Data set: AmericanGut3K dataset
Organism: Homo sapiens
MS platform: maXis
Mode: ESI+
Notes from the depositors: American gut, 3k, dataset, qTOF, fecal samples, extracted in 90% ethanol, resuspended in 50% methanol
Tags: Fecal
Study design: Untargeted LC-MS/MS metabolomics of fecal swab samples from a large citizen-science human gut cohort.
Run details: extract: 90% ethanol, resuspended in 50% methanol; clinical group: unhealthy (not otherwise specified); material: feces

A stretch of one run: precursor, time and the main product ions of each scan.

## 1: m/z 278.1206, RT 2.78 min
Mz = [278.1219,183.0800,227.1066,174.0809,146.0399,205.0903,182.0602,257.1039,168.0579,235.0949,251.0851,189.0403,204.0791,207.0544]
RelativeIntensity = [100,25,23,20,19,18,18,12,11,10,9,9,7,7]

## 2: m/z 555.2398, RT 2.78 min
Mz = [553.2462,555.2429,495.2379,496.2629,553.1520,89.0621,207.0540]
RelativeIntensity = [100,42,7,4,4,3,3]

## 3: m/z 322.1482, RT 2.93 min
Mz = [322.1461,155.0476,161.0663,159.0552,271.1330,217.1009,205.0944,196.0864,181.0629,207.0536,233.0697,219.1002,147.0435,174.0680]
RelativeIntensity = [100,24,14,13,12,12,12,11,10,10,10,10,9,9]

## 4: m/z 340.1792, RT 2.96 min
Mz = [340.1793,338.1729,89.0604,337.6714,338.6734,166.0861,281.0885,134.0891,273.1423,251.0822,208.0860,139.0513,183.0763,87.0452]
RelativeIntensity = [100,5,3,2,1,1,1,1,1,1,1,1,1,1]

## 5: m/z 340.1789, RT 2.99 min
Mz = [340.1798,338.1748,89.0580,133.0896,166.0962,207.0511,329.7006,144.0752,167.1003,174.0666,228.1252,177.0838,305.1168,175.0722]
RelativeIntensity = [100,4,2,2,1,1,1,1,1,1,1,1,1,1]

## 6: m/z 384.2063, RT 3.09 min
Mz = [384.2061,89.0607,133.0859,188.1050,381.6971,166.0907,144.0782,382.1946,373.7156,177.1137,373.2174,382.6982,232.1334,221.1377]
RelativeIntensity = [100,8,5,5,3,3,3,3,2,2,1,1,1,1]

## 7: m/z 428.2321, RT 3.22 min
Mz = [428.2316,89.0597,133.0872,425.7198,166.0910,144.0763,417.2381,210.1190,177.1142,188.0988,232.1324,425.2191,426.2263,221.1396]
RelativeIntensity = [100,17,9,8,7,6,5,5,4,4,4,3,3,2]

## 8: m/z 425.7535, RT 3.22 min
Mz = [89.0611,133.0867,417.2402,144.0774,177.1147,166.0897,210.1167,188.1042,254.1455,103.0397,417.7378,276.1597,195.0938,232.1328]
RelativeIntensity = [100,80,62,44,44,35,34,31,23,22,18,17,16,16]

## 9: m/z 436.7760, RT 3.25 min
Mz = [133.0868,89.0602,177.1131,435.2220,221.1398,144.0770,188.1052,166.0905,199.1271,243.1538,155.1004,428.2647,124.0827,87.0454]
RelativeIntensity = [100,96,51,36,30,20,19,19,17,15,14,12,9,8]

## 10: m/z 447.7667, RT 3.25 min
Mz = [89.0601,133.0853,177.1116,439.2549,166.0913,188.1032,221.1390,210.1162,144.0785,254.1427,439.7620,232.1284,276.1590,90.0645]
RelativeIntensity = [100,98,55,49,42,42,26,23,22,21,20,18,18,18]

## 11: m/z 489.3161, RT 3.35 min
Mz = [133.0855,89.0607,177.1128,144.0780,483.2802,210.1169,487.2660,188.1029,221.1388,166.0910,487.7661,232.1333,480.8106,265.1672]
RelativeIntensity = [100,85,53,47,32,30,27,27,24,22,19,19,16,15]

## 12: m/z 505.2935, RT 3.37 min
Mz = [133.0858,89.0598,177.1130,166.0913,188.1038,221.1405,144.0779,210.1172,232.1302,243.1545,254.1428,155.0992,199.1245,175.0979]
RelativeIntensity = [100,96,58,45,32,25,24,22,19,18,15,13,12,9]

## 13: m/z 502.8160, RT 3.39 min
Mz = [133.0869,89.0598,177.1132,188.1044,221.1382,501.2619,199.1265,144.0776,210.1180,166.0899,102.0689,87.0456,254.1444,265.1640]
RelativeIntensity = [100,90,54,31,30,27,20,19,18,15,14,14,11,11]

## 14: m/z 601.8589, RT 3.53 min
Mz = [89.0603,133.0870,601.8577,593.8459,593.3439,177.1111,590.8682,166.0904,599.8881,594.3509,591.3750,254.1415,144.0782,188.1063]
RelativeIntensity = [100,91,90,62,45,42,27,26,25,19,18,17,17,16]

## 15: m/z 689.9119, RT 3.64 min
Mz = [689.9089,133.0857,89.0608,687.4376,177.1121,687.9326,681.4052,678.9139,221.1384,681.9007,682.4088,679.4301,117.0918,188.1059]
RelativeIntensity = [100,68,37,36,34,26,24,23,19,17,16,14,11,11]

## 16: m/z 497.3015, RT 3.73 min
Mz = [215.1276,89.0601,133.0858,177.1128,479.2841,80.0553,303.1824,166.0905,210.1166,216.1307,87.0463,221.1405,188.1053,102.0686]
RelativeIntensity = [100,67,63,42,37,15,14,14,14,13,13,13,12,12]

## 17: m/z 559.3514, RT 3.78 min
Mz = [215.1282,541.3212,559.3521,523.3134,89.0592,557.3096,259.1531,216.1301,557.6498,303.1802,133.0868,542.3212,347.2088,524.3143]
RelativeIntensity = [100,30,21,17,12,11,11,11,10,9,7,6,6,5]

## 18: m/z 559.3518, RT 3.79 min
Mz = [215.1292,557.3104,557.6426,523.3074,541.3201,133.0869,89.0600,259.1546,216.1302,559.3454,303.1830,125.0974,241.1407,210.1176]
RelativeIntensity = [100,31,25,19,17,13,11,11,10,10,10,6,6,6]

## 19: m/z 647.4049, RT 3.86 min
Mz = [215.1281,647.4062,259.1547,303.1810,216.1311,133.0869,629.3729,611.3616,89.0601,125.0958,177.1156,197.1190,630.3812,217.1355]
RelativeIntensity = [100,18,17,16,14,12,9,9,8,5,5,4,4,3]

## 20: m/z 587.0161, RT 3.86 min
Mz = [133.0857,89.0591,177.1128,221.1382,199.1251,80.0547,134.0923,166.0890,215.1291,265.1612,146.0895,243.1515,190.1205,254.1427]
RelativeIntensity = [100,84,65,50,31,24,21,18,17,17,15,15,14,13]

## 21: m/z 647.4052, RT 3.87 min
Mz = [215.1280,647.4055,259.1540,303.1803,611.3688,629.3784,216.1335,89.0608,133.0871,260.1578,630.3746,197.1188,347.2081,304.1852]
RelativeIntensity = [100,20,18,18,13,13,12,11,11,6,6,5,4,4]

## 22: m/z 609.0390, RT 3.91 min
Mz = [133.0851,177.1138,89.0602,303.1708,180.1028,243.1529,221.1422,102.0691,607.0320,124.0804,155.1008,87.0457,276.1598,146.0905]
RelativeIntensity = [100,71,60,52,39,28,20,18,17,17,16,16,13,13]

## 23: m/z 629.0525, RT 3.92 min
Mz = [133.0857,89.0598,188.1113,177.1177,166.0903,103.0368,314.8846,155.0986,265.1692,146.0879,309.1862,371.2254,199.1410,80.0554]
RelativeIntensity = [100,77,31,31,22,20,18,18,16,16,16,15,14,13]

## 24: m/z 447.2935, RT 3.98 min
Mz = [428.3162,447.2950,429.3195,271.2057,128.0723,430.3297,431.3342,410.3062,445.2483,253.1935,255.2048,313.1411,161.1366,191.1029]
RelativeIntensity = [100,81,33,12,9,9,5,4,3,3,2,2,2,2]

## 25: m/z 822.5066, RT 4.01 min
Mz = [822.5130,215.1291,259.1591,216.1322,303.1799,391.2352,241.1451,133.0852,197.1224,89.0603,805.4739,177.1079,189.1168,304.1891]
RelativeIntensity = [100,58,18,17,14,11,10,10,6,6,6,6,6,5]

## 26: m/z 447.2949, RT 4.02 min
Mz = [428.3159,447.2912,429.3171,237.0786,271.2055,128.0699,193.0497,427.2473,430.3260,215.1254,295.1595,445.2769,445.2509,156.1068]
RelativeIntensity = [100,73,27,9,8,8,7,6,5,4,4,4,3,3]

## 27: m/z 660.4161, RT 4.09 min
Mz = [229.1440,660.4241,317.1985,133.0887,199.1255,230.1471,121.1014,643.3904,256.1532,200.2332,273.1744,447.1186,275.1478,261.1206]
RelativeIntensity = [100,51,16,13,12,11,10,10,8,7,6,6,5,5]

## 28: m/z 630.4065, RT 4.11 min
Mz = [199.1348,630.4084,133.0871,177.1110,89.0603,200.1374,146.0949,221.1425,595.3749,87.0413,80.0556,124.0802,144.0782,155.0988]
RelativeIntensity = [100,86,53,35,29,20,16,15,14,13,10,10,8,8]

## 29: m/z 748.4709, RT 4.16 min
Mz = [229.1449,748.4691,133.0874,89.0621,230.1426,177.1146,361.2248,706.9354,376.0893,505.2888,718.4965,273.1734,354.1899,373.1929]
RelativeIntensity = [100,67,29,15,13,11,10,9,9,9,9,8,7,7]

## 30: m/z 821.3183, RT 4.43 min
Mz = [821.3163,819.3909,817.3812,325.1290,722.2596,89.0630,761.7373,761.9932,430.1362,351.1886,381.1477,640.1685,637.8522,492.9029]
RelativeIntensity = [100,11,10,9,9,8,7,7,7,7,7,7,7,7]

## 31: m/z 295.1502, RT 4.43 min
Mz = [295.1533,235.1385,117.0737,160.0124,135.1167,119.0895,196.8770,236.1399,133.9678,231.1741,251.0942,216.1317,293.2149]
RelativeIntensity = [100,19,8,7,7,6,6,6,5,4,4,4,3]

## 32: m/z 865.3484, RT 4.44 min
Mz = [865.3444,429.1170,157.1028,456.1476,386.0942,469.2874,749.4184,805.8753,193.0509,341.0633,810.2947,847.3654,270.1650,89.0588]
RelativeIntensity = [100,11,10,8,8,8,8,8,8,7,7,7,6,6]

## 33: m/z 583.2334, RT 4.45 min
Mz = [583.2374,89.0613,523.2150,265.1799,463.1931,221.1366,204.1449,177.1101,471.2442,478.2677,524.2240,461.1521,101.0610,537.2693]
RelativeIntensity = [100,53,30,21,19,17,15,14,14,14,14,13,12,12]

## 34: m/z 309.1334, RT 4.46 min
Mz = [309.1325,89.0635,169.0350,273.1933,227.1291,250.9888,273.8795,159.0234,201.1349,208.0887,107.0867,307.0703,306.0574,171.0411]
RelativeIntensity = [100,10,9,9,8,8,7,7,7,6,5,5,5,4]

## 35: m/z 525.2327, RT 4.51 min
Mz = [525.2335,145.1020,465.2107,523.2089,523.2309,171.1361,464.2037,345.1740,155.1310,212.1353,443.2842,287.1723,467.1079,91.0594]
RelativeIntensity = [100,20,16,15,15,14,13,13,9,9,8,8,8,8]

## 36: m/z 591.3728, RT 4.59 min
Mz = [591.3721,171.1371,89.0615,589.2997,133.0851,234.0843,583.9330,333.1626,588.3745,135.0928,199.8018,215.1350,291.1638,129.0729]
RelativeIntensity = [100,36,27,25,24,14,14,13,13,12,12,12,12,12]

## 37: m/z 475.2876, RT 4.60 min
Mz = [475.2907,237.0760,429.2830,473.2642,105.0734,345.6980,473.2928,172.0472,239.1565,254.9781,99.0779,235.1276,275.1988,311.8411]
RelativeIntensity = [100,13,9,8,7,6,6,6,6,6,5,5,5,5]

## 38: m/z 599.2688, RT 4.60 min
Mz = [599.2685,133.0833,539.2491,89.0600,597.2677,177.1161,169.1225,221.1387,437.2357,284.1436,243.1597,480.2311,558.8925,588.0140]
RelativeIntensity = [100,28,28,24,20,17,16,15,13,12,12,12,11,11]

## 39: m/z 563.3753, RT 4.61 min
Mz = [563.3758,561.3273,133.0884,89.0610,188.1054,561.2544,216.1143,177.1147,439.6995,422.2567,554.3367,243.1570,502.7972,512.1964]
RelativeIntensity = [100,19,11,9,5,3,3,3,3,3,3,2,2,2]

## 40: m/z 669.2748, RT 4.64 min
Mz = [669.2753,609.2452,227.1448,610.2472,131.0857,89.0599,169.1028,667.3855,175.1071,654.5610,550.2317,551.2455,631.6733,133.0921]
RelativeIntensity = [100,25,20,16,15,15,13,12,11,11,11,11,10,10]

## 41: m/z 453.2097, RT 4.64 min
Mz = [453.2131,133.1032,241.1819,363.0903,399.8713,451.3586,141.0506,393.1955,155.0996,251.1276,117.0953,225.1868,395.2095,360.2604]
RelativeIntensity = [100,15,14,12,12,11,11,11,10,10,10,9,9,9]

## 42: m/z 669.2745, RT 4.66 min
Mz = [669.2697,89.0605,667.3652,90.0648,609.2482,549.2313,491.2194,550.2332,80.0545,177.1108,195.1170,169.0979,593.8276,250.8267]
RelativeIntensity = [100,13,13,12,12,11,10,9,9,8,8,7,7,7]

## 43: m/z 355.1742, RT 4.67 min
Mz = [355.1737,98.9833,332.8366,295.1215,135.1144,97.0657,151.1127,147.1208,223.0959,95.0509,229.1373,271.1141,296.1473,142.0768]
RelativeIntensity = [100,26,13,11,10,9,9,8,8,8,8,8,8,7]

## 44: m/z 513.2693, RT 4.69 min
Mz = [513.2666,461.2167,489.2204,443.2108,511.2619,241.1777,133.0888,392.7405,511.3294,333.1950,430.7634,119.0892,365.1982,195.1316]
RelativeIntensity = [100,18,11,9,8,7,7,6,6,6,5,5,5,5]

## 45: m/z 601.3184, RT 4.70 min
Mz = [601.3199,599.2582,539.2454,578.9979,245.1561,271.1147,596.6819,134.1126,305.3580,237.1765,320.6779,599.3109,338.2077,353.2138]
RelativeIntensity = [100,13,8,8,7,6,6,6,5,5,5,5,5,5]

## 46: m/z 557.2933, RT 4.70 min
Mz = [557.2947,555.2632,275.1195,241.1828,523.3113,448.7041,289.1776,524.2330,259.1754,119.0436,179.1304,124.0839,538.2037,239.1554]
RelativeIntensity = [100,8,7,6,6,6,6,5,5,5,5,5,5,5]

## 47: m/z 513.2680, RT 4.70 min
Mz = [513.2719,177.1147,461.2247,89.0619,294.6943,443.2168,510.1481,511.3101,511.2305,321.2528,312.1314,417.2298,462.2383,502.2566]
RelativeIntensity = [100,33,21,14,14,13,13,13,10,10,10,10,10,10]

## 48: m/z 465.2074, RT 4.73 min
Mz = [465.2121,405.1897,147.1156,347.1820,187.1477,345.1692,407.2072,205.1568,111.0823,406.1819,323.0673,148.1199,287.1559,119.0869]
RelativeIntensity = [100,26,14,12,12,11,10,8,8,7,7,7,6,6]

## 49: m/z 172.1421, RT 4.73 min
Mz = [172.1404,154.1258,102.0911]
RelativeIntensity = [100,29,17]

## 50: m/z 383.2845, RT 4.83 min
Mz = [171.1380,365.2552,172.1424,147.1133,321.1703]
RelativeIntensity = [100,14,10,3,2]

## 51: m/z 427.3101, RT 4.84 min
Mz = [171.1388,409.2800,172.1424,410.2834,133.0864]
RelativeIntensity = [100,13,11,4,3]

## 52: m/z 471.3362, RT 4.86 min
Mz = [171.1385,453.3065,172.1417,454.3106,471.3357,133.0864,89.0597]
RelativeIntensity = [100,15,9,5,4,3,3]

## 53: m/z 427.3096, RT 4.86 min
Mz = [171.1387,409.2795,172.1421,89.0596,410.2827]
RelativeIntensity = [100,14,12,4,3]

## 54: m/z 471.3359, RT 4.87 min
Mz = [171.1387,453.3056,172.1420,454.3104,89.0595,133.0871,471.3350]
RelativeIntensity = [100,15,10,4,3,3,3]

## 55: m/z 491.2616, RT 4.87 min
Mz = [489.2676,491.2643,489.2139,165.0896,401.2182,89.0594,171.1416,438.0399,395.2416,246.1284,382.3181,456.9367,177.1178,371.1248]
RelativeIntensity = [100,81,8,6,4,4,4,4,3,3,3,3,2,2]

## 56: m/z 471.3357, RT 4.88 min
Mz = [171.1386,453.3076,172.1424,454.3094,471.3363,133.0867,89.0596,177.1137]
RelativeIntensity = [100,15,11,6,4,4,3,2]

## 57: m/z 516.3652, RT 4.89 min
Mz = [171.1388,514.3590,497.3326,172.1420,133.0863,498.3345,89.0601,177.1138]
RelativeIntensity = [100,20,17,10,4,4,3,2]

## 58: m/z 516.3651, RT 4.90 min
Mz = [171.1386,514.3588,497.3327,172.1423,133.0869,498.3372,89.0600]
RelativeIntensity = [100,21,18,12,5,4,4]

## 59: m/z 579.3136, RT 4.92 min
Mz = [579.3156,577.3217,171.1389,483.2955,576.3244,401.2886,343.0142,312.1678,431.2567,476.1778,283.1438,225.0061,559.2900,339.0768]
RelativeIntensity = [100,53,9,6,4,3,2,2,2,2,2,1,1,1]

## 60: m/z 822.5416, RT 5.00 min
Mz = [171.1389,822.5436,172.1418,89.0598,133.0873,177.1155,805.5153,806.5168]
RelativeIntensity = [100,61,12,11,10,5,4,3]

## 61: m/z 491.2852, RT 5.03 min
Mz = [171.1387,491.2855,172.1417,89.0607,133.0897,395.2378,313.2393,134.0945,397.2401,362.1011,488.7830,136.9343,215.1705,489.2705]
RelativeIntensity = [100,82,22,18,14,12,11,8,8,7,7,7,7,7]

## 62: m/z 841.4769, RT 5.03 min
Mz = [841.4762,837.5215,171.1371,133.0827,147.0654,838.5114,758.5947,779.3380,665.4481,837.4353,782.3231,485.2398,603.2811,763.4892]
RelativeIntensity = [100,7,6,5,4,4,4,4,4,4,4,4,3,3]

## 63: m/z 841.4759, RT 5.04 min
Mz = [841.4802,171.1382,837.5141,783.4788,225.0070,782.3291,839.5251,215.1263,663.3087,465.2668,492.1781,357.0858,839.4753,783.3262]
RelativeIntensity = [100,8,7,7,7,7,6,6,4,4,4,4,4,4]

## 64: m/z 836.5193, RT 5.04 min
Mz = [171.1378,172.1443,133.0827,755.3656,309.2834,415.2726,192.0526,781.3019,833.4915,148.0825,833.3315,699.3240,730.4291,459.2827]
RelativeIntensity = [100,33,20,17,16,15,15,14,14,12,12,11,11,11]

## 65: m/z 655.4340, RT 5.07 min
Mz = [371.2585,325.2541,389.2688,372.2623,353.2479,655.4305,326.2575,147.1178,390.2746,98.9833,335.2402,213.1649,307.2442,329.1953]
RelativeIntensity = [100,44,40,24,23,16,13,12,12,11,10,7,7,6]

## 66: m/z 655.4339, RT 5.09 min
Mz = [371.2594,389.2693,325.2527,372.2629,98.9837,390.2733,353.2472,655.4324,335.2373,147.1167,326.2562,145.1016,373.2630,354.2503]
RelativeIntensity = [100,56,41,26,17,14,14,11,7,7,6,5,4,4]

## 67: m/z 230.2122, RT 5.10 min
Mz = [230.2130,202.2183,212.1994,184.2098,198.1788,213.2053,119.0371,203.2207]
RelativeIntensity = [100,37,16,8,5,5,4,3]

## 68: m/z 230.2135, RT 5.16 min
Mz = [202.2168,230.2139,184.2070,213.2051,212.1979,90.0565,212.2355,128.9446,117.0687,205.9829]
RelativeIntensity = [100,76,16,14,12,10,8,6,6,5]

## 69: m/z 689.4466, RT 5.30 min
Mz = [689.4402,687.4310,357.1441,221.1403,245.1462,227.2042,285.1346,323.2578,147.1193,513.3182,94.0744,279.1702,451.2656,279.2266]
RelativeIntensity = [100,39,33,9,8,7,6,6,6,6,6,5,5,5]

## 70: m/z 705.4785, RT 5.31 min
Mz = [357.2785,358.2855,339.2639,375.2919,703.4219,359.2884,215.1799,135.1168,340.2701,229.1621,187.1488,227.2081,171.1174,191.1438]
RelativeIntensity = [100,18,11,9,9,8,5,5,4,4,4,4,4,4]

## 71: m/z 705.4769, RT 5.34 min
Mz = [357.2798,358.2814,373.2740,285.1870,374.2792,355.2675,345.2069,195.1345,133.0844,207.1380,225.1642,645.2974,375.2827,583.3394]
RelativeIntensity = [100,18,13,11,11,10,9,8,7,6,6,6,6,5]

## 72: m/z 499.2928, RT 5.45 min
Mz = [497.2355,201.1631,159.1197,261.1844,437.2088,496.2631,133.0998,379.2571,175.1465,119.0841,95.0497,317.1743,259.2088,353.2270]
RelativeIntensity = [100,38,24,21,21,18,17,16,15,14,14,13,12,11]

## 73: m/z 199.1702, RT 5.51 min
Mz = [199.1706,85.0991,95.0849,155.1454,149.9673,88.0761,163.1475,81.0704]
RelativeIntensity = [100,4,3,2,1,1,1,1]

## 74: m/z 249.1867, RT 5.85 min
Mz = [249.1841,86.1023,193.1186,194.1295,93.0744,116.9864]
RelativeIntensity = [100,11,11,8,7,7]

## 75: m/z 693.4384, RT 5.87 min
Mz = [693.4384,690.4470,691.4528,635.3394,637.3163,689.4471,89.0609,457.2542,213.1837,575.3119,315.2349,133.0877,573.3026,577.2994]
RelativeIntensity = [100,16,15,9,8,7,4,4,4,4,4,3,3,3]

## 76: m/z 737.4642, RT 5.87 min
Mz = [737.4655,735.4878,734.4703,733.4739,253.1994,213.1857,118.0881,385.1814,400.2015,177.1095,255.1061,563.3652,512.2629,183.1184]
RelativeIntensity = [100,28,24,19,7,7,5,5,4,4,4,4,4,3]

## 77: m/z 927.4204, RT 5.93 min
Mz = [927.4172,925.4338,826.5577,923.5533,867.3913,865.4257,365.2480,687.3395,133.0848,868.4008,847.6048,627.3141,925.5527,171.1199]
RelativeIntensity = [100,72,20,19,19,15,14,14,14,14,13,13,12,11]

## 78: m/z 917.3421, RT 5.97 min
Mz = [577.1367,578.1333,149.0246,193.0526,579.1392,914.4314,385.0953,437.2734,194.0564,133.1028,913.5229,677.3434,857.4762,219.0615]
RelativeIntensity = [100,26,17,11,9,8,7,6,5,5,5,5,5,5]

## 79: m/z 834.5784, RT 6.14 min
Mz = [227.2018,834.5788,228.2051,133.0864,89.0606,177.1131,817.5542]
RelativeIntensity = [100,45,15,11,11,4,3]

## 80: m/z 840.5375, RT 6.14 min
Mz = [840.5379,837.5038,838.0069,227.2019,639.3566,228.2049,838.5079,836.5886,133.0872,839.0121,177.1136]
RelativeIntensity = [100,6,5,4,3,2,2,2,2,2,1]

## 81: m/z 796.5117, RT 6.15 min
Mz = [796.5122,793.4777,793.9778,133.0860,595.3304,792.5614,227.2012,794.4863,89.0607,177.1129,228.2056]
RelativeIntensity = [100,5,3,2,2,2,2,2,2,1,1]

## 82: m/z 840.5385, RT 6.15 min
Mz = [840.5380,227.2017,639.3558,228.2051,836.5806,837.5081]
RelativeIntensity = [100,3,2,2,2,2]

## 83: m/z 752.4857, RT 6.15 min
Mz = [752.4858,551.3050,749.4504,749.9518,133.0867,177.1138,227.2015,89.0596,228.2043,750.4561]
RelativeIntensity = [100,3,3,3,3,2,2,2,2,1]

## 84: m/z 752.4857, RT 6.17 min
Mz = [752.4854,551.3038,227.2023,89.0603,133.0866,228.2052]
RelativeIntensity = [100,3,2,2,2,1]

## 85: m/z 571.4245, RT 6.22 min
Mz = [227.2015,228.2047,553.3950,571.4255,133.0862,554.3993,89.0604]
RelativeIntensity = [100,17,13,7,5,4,3]

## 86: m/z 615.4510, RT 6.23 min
Mz = [227.2015,228.2053,615.4506,597.4208,133.0864,89.0598,598.4260,553.3912,229.2082]
RelativeIntensity = [100,19,11,9,5,5,4,2,2]

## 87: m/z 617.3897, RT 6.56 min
Mz = [617.3876,245.9391,540.0002,475.9955,287.9497,247.9354,413.9720,558.0104,246.9221,455.9871,393.9721,269.9370,227.1992,289.9438]
RelativeIntensity = [100,23,18,15,14,14,14,12,11,11,11,9,9,9]

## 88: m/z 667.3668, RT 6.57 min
Mz = [667.3680,607.3467,665.3892,547.3253,133.0854,487.3080,253.2181,325.2728,427.2846,608.3475,664.4286,227.2010,177.1127,326.2768]
RelativeIntensity = [100,24,20,17,13,13,11,11,10,10,9,9,9,8]

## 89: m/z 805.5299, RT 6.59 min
Mz = [805.5288,803.5103,89.0597,133.0869,751.3802,801.5800,507.2760,749.4016,511.3069,309.2579,729.4029,629.3650,569.3428,173.1330]
RelativeIntensity = [100,2,2,2,2,2,2,2,2,2,2,1,1,1]

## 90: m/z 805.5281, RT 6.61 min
Mz = [805.5294,133.0868,801.5771,803.5130,309.2693,369.2816,729.4058,749.4038,750.4240,751.3779,221.1409,141.0702,511.3100,449.3035]
RelativeIntensity = [100,4,3,3,2,2,2,2,2,2,2,2,1,1]

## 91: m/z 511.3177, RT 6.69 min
Mz = [511.3196,255.2322,227.2014,256.2375,133.0870,89.0602,177.1133,228.2061,87.0453,500.3295,257.2383,221.1402,211.2075,144.0763]
RelativeIntensity = [100,93,26,15,15,10,10,4,3,3,3,3,3,3]
